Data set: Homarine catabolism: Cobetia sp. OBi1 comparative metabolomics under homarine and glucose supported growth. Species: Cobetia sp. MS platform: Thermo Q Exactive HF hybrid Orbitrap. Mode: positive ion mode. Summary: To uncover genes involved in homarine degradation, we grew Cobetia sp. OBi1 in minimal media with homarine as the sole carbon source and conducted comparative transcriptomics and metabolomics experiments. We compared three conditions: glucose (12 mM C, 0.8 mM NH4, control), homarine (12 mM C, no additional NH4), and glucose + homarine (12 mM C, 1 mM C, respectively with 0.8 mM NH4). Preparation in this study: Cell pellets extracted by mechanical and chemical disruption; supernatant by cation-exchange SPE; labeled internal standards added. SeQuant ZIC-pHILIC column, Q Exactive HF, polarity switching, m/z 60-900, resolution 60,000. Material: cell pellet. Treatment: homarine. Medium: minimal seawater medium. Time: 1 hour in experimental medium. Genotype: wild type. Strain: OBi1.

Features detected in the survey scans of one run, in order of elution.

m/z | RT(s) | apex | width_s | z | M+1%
141.074 | 1000 | 8.2e4 | 3 | - | -
130.050 | 1000 | 2.8e4 | 5 | - | -
138.066 | 1001 | 1.5e4 | 13 | - | -
120.056 | 1002 | 3.2e4 | 17 | - | -
106.066 | 1002 | 1.3e4 | 15 | - | -
179.064 | 1002 | 9.8e3 | 52 | - | -
121.051 | 1002 | 9.2e3 | 13 | - | -
126.078 | 1002 | 8.3e3 | 9 | - | -
96.056 | 1003 | 6.2e4 | 17 | - | -
107.061 | 1003 | 2.2e4 | 23 | - | -
85.051 | 1003 | 2.1e4 | 13 | - | -
137.057 | 1003 | 1.1e4 | 9 | - | -
148.112 | 1003 | 1.1e4 | 37 | - | -
140.144 | 1003 | 9.5e3 | 99 | - | -
209.154 | 1003 | 8.2e3 | 31 | - | -
119.069 | 1004 | 4.7e4 | 146 | - | -
80.948 | 1004 | 3.6e4 | 6 | - | -
180.895 | 1004 | 2.2e4 | 9 | - | -
233.112 | 1004 | 2.1e4 | 59 | - | -
97.051 | 1004 | 1.4e4 | 7 | - | -
108.056 | 1004 | 1.2e4 | 14 | - | -
166.098 | 1004 | 1.0e4 | 35 | - | -
102.075 | 1004 | 1.0e4 | 112 | - | -
492.324 | 1004 | 9.4e3 | 65 | - | -
324.077 | 1004 | 9.3e3 | 58 | - | -
152.082 | 1004 | 9.1e3 | 15 | - | -
135.102 | 1004 | 9.1e3 | 9 | - | -
148.061 | 1005 | 8.4e4 | 4 | - | -
153.090 | 1005 | 6.7e4 | 5 | - | -
291.069 | 1005 | 6.6e4 | 4 | - | -
124.100 | 1005 | 6.0e4 | 3 | - | -
98.061 | 1005 | 5.7e4 | 5 | - | -
112.087 | 1005 | 5.1e4 | 6 | - | -
60.058 | 1005 | 5.1e4 | 31 | - | -
136.062 | 1005 | 4.8e4 | 5 | - | -
117.114 | 1005 | 3.9e4 | 6 | - | -
142.080 | 1005 | 3.9e4 | 9 | - | -
130.050 | 1005 | 3.3e4 | 5 | - | -
139.052 | 1005 | 3.1e4 | 5 | - | -
84.045 | 1005 | 3.0e4 | 5 | - | -
262.888 | 1005 | 2.6e4 | 9 | - | -
119.061 | 1005 | 2.4e4 | 8 | - | -
95.069 | 1005 | 2.0e4 | 5 | - | -
155.087 | 1005 | 1.7e4 | 11 | - | -
99.067 | 1005 | 1.4e4 | 10 | - | -
126.103 | 1005 | 1.3e4 | 9 | - | -
82.946 | 1005 | 1.1e4 | 7 | - | -
130.098 | 1005 | 1.1e4 | 8 | - | -
61.062 | 1005 | 1.0e4 | 45 | - | -
134.097 | 1005 | 9.8e3 | 95 | - | -
158.097 | 1005 | 9.8e3 | 33 | - | -
79.990 | 1005 | 9.5e3 | 112 | - | -
132.077 | 1005 | 9.2e3 | 31 | - | -
135.067 | 1005 | 9.1e3 | 13 | - | -
61.042 | 1005 | 8.7e3 | 31 | - | -
383.400 | 1005 | 8.0e3 | 5 | - | -
552.871 | 1006 | 1.0e4 | 121 | - | -
114.055 | 1006 | 9.7e3 | 43 | - | -
126.055 | 1006 | 8.7e3 | 21 | - | -
228.232 | 1006 | 8.5e3 | 112 | - | -
156.138 | 1007 | 9.6e3 | 55 | - | -
221.017 | 1007 | 9.2e3 | 24 | - | -
140.071 | 1008 | 1.6e4 | 27 | - | -
162.907 | 1008 | 9.6e3 | 5 | - | -
82.066 | 1008 | 8.0e3 | 38 | - | -
189.135 | 1009 | 1.7e4 | 32 | - | -
290.171 | 1009 | 1.1e4 | 24 | - | -
229.073 | 1009 | 9.5e3 | 7 | - | -
106.046 | 1009 | 9.3e3 | 49 | - | -
269.167 | 1010 | 1.5e4 | 25 | - | -
183.161 | 1011 | 8.1e3 | 62 | - | -
247.179 | 1013 | 3.4e4 | 25 | - | -
318.113 | 1013 | 9.6e3 | 13 | - | -
252.046 | 1013 | 8.5e3 | 17 | - | -
158.081 | 1014 | 7.8e4 | 25 | 1 | 10
290.145 | 1014 | 3.3e4 | 24 | - | -
186.186 | 1014 | 1.1e4 | 95 | - | -
171.085 | 1014 | 9.6e3 | 73 | - | -
112.040 | 1014 | 7.8e3 | 65 | - | -
400.888 | 1015 | 6.2e4 | 156 | - | -
144.102 | 1015 | 3.0e4 | 33 | - | -
175.108 | 1015 | 2.1e4 | 23 | - | -
61.068 | 1015 | 7.8e3 | 12 | - | -
280.984 | 1016 | 9.2e3 | 32 | - | -
157.029 | 1016 | 8.5e3 | 50 | - | -
60.067 | 1017 | 8.5e3 | 18 | - | -
161.129 | 1019 | 7.3e4 | 26 | 1 | 10
101.080 | 1019 | 1.5e4 | 104 | - | -
402.884 | 1019 | 1.0e4 | 56 | - | -
186.912 | 1020 | 8.5e3 | 6 | - | -
256.264 | 1020 | 8.2e3 | 62 | - | -
147.978 | 1021 | 8.0e3 | 42 | - | -
142.052 | 1021 | 8.0e3 | 14 | - | -
114.559 | 1022 | 8.7e3 | 11 | - | -
525.020 | 1022 | 8.3e3 | 10 | - | -
397.974 | 1023 | 9.6e3 | 31 | - | -
428.037 | 1024 | 1.3e4 | 18 | - | -
324.077 | 1027 | 8.5e3 | 35 | - | -
356.881 | 1028 | 8.4e3 | 68 | - | -
280.984 | 1029 | 8.6e3 | 14 | - | -
254.939 | 1029 | 8.1e3 | 13 | - | -
304.900 | 1031 | 7.9e3 | 34 | - | -
298.909 | 1034 | 8.1e3 | 16 | - | -
143.082 | 1037 | 8.7e4 | 4 | - | -
162.076 | 1037 | 4.6e4 | 3 | - | -
159.077 | 1037 | 3.5e4 | 3 | - | -
273.254 | 1037 | 1.1e4 | 45 | - | -
174.113 | 1038 | 7.8e3 | 9 | - | -
116.127 | 1040 | 9.5e3 | 66 | - | -
178.058 | 1040 | 8.0e3 | 71 | - | -
664.231 | 1041 | 9.3e3 | 14 | - | -
492.324 | 1042 | 8.1e3 | 33 | - | -
162.076 | 1044 | 5.8e4 | 4 | - | -
103.051 | 1045 | 9.0e3 | 61 | - | -
397.974 | 1047 | 9.2e3 | 12 | - | -
382.877 | 1048 | 1.4e4 | 226 | - | -
139.087 | 1049 | 8.4e3 | 44 | - | -
114.559 | 1051 | 8.4e3 | 16 | - | -
176.962 | 1052 | 7.8e3 | 84 | - | -
260.002 | 1054 | 8.1e3 | 26 | - | -
262.889 | 1055 | 6.9e4 | 14 | - | -
153.090 | 1055 | 6.8e4 | 4 | - | -
148.061 | 1055 | 6.8e4 | 5 | - | -
98.061 | 1055 | 4.5e4 | 4 | - | -
130.050 | 1055 | 3.2e4 | 4 | - | -
80.948 | 1055 | 3.2e4 | 7 | - | -
99.067 | 1055 | 1.4e4 | 4 | - | -
244.024 | 1055 | 1.2e4 | 33 | - | -
278.862 | 1055 | 9.2e3 | 6 | - | -
126.103 | 1055 | 8.9e3 | 48 | - | -
130.098 | 1055 | 8.7e3 | 12 | - | -
132.077 | 1055 | 8.1e3 | 48 | - | -
306.852 | 1056 | 1.4e4 | 13 | - | -
284.870 | 1057 | 3.7e4 | 15 | - | -
279.915 | 1057 | 1.9e4 | 13 | - | -
300.844 | 1057 | 1.0e4 | 13 | - | -
307.947 | 1057 | 9.1e3 | 7 | - | -
144.081 | 1057 | 8.5e3 | 37 | - | -
274.960 | 1058 | 2.7e4 | 13 | - | -
120.056 | 1058 | 1.8e4 | 16 | - | -
325.897 | 1058 | 1.4e4 | 13 | - | -
106.066 | 1058 | 1.1e4 | 22 | - | -
279.159 | 1061 | 7.8e3 | 21 | - | -
97.051 | 1063 | 1.0e4 | 27 | - | -
119.084 | 1063 | 8.6e3 | 22 | - | -
290.975 | 1065 | 9.4e3 | 100 | - | -
126.055 | 1065 | 8.2e3 | 30 | - | -
198.008 | 1067 | 1.2e4 | 128 | - | -
106.046 | 1067 | 8.2e3 | 34 | - | -
536.166 | 1067 | 7.9e3 | 17 | - | -
274.937 | 1068 | 1.1e4 | 84 | - | -
456.883 | 1068 | 8.9e3 | 63 | - | -
246.891 | 1071 | 8.7e3 | 95 | - | -
373.946 | 1071 | 8.2e3 | 18 | - | -
204.923 | 1075 | 8.2e3 | 10 | - | -
180.904 | 1076 | 8.4e3 | 46 | - | -
147.978 | 1076 | 7.8e3 | 26 | - | -
214.984 | 1077 | 3.4e4 | 168 | - | -
122.946 | 1077 | 9.2e3 | 70 | - | -
188.948 | 1078 | 3.8e4 | 168 | - | -
181.997 | 1078 | 3.2e4 | 170 | - | -
200.968 | 1079 | 4.0e4 | 155 | - | -
209.013 | 1079 | 2.7e4 | 253 | - | -
196.013 | 1079 | 1.2e4 | 230 | - | -
226.904 | 1079 | 1.1e4 | 206 | - | -
447.347 | 1079 | 8.5e3 | 72 | - | -
188.942 | 1079 | 8.2e3 | 27 | - | -
135.102 | 1079 | 7.8e3 | 24 | - | -
186.953 | 1080 | 8.5e4 | 169 | - | -
193.002 | 1080 | 7.5e4 | 246 | - | -
207.018 | 1080 | 6.8e4 | 254 | - | -
181.015 | 1080 | 4.4e4 | 138 | - | -
148.116 | 1080 | 1.7e4 | 26 | - | -
131.090 | 1081 | 8.4e3 | 28 | - | -
84.081 | 1082 | 6.7e4 | 43 | - | -
187.945 | 1083 | 8.3e3 | 25 | - | -
191.077 | 1084 | 4.0e4 | 23 | - | -
194.998 | 1084 | 3.0e4 | 220 | - | -
183.010 | 1084 | 1.9e4 | 211 | - | -
216.980 | 1084 | 1.4e4 | 160 | - | -
231.069 | 1084 | 1.3e4 | 26 | - | -
356.881 | 1084 | 8.1e3 | 31 | - | -
122.970 | 1084 | 8.0e3 | 74 | - | -
502.880 | 1084 | 7.8e3 | 9 | - | -
194.005 | 1084 | 7.8e3 | 13 | - | -
222.950 | 1085 | 1.9e4 | 136 | - | -
139.058 | 1086 | 2.8e4 | 4 | - | -
169.095 | 1087 | 2.3e4 | 23 | - | -
164.971 | 1088 | 3.7e4 | 144 | - | -
157.170 | 1089 | 8.7e3 | 143 | - | -
139.988 | 1090 | 6.1e4 | 241 | - | -
180.982 | 1090 | 4.2e4 | 224 | - | -
141.984 | 1091 | 2.5e4 | 218 | - | -
183.993 | 1091 | 1.5e4 | 175 | - | -
140.986 | 1093 | 7.9e3 | 99 | - | -
178.058 | 1095 | 8.2e3 | 55 | - | -
166.966 | 1097 | 1.7e4 | 142 | - | -
96.056 | 1098 | 6.0e4 | 19 | - | -
120.056 | 1098 | 3.3e4 | 15 | - | -
85.052 | 1098 | 2.8e4 | 14 | - | -
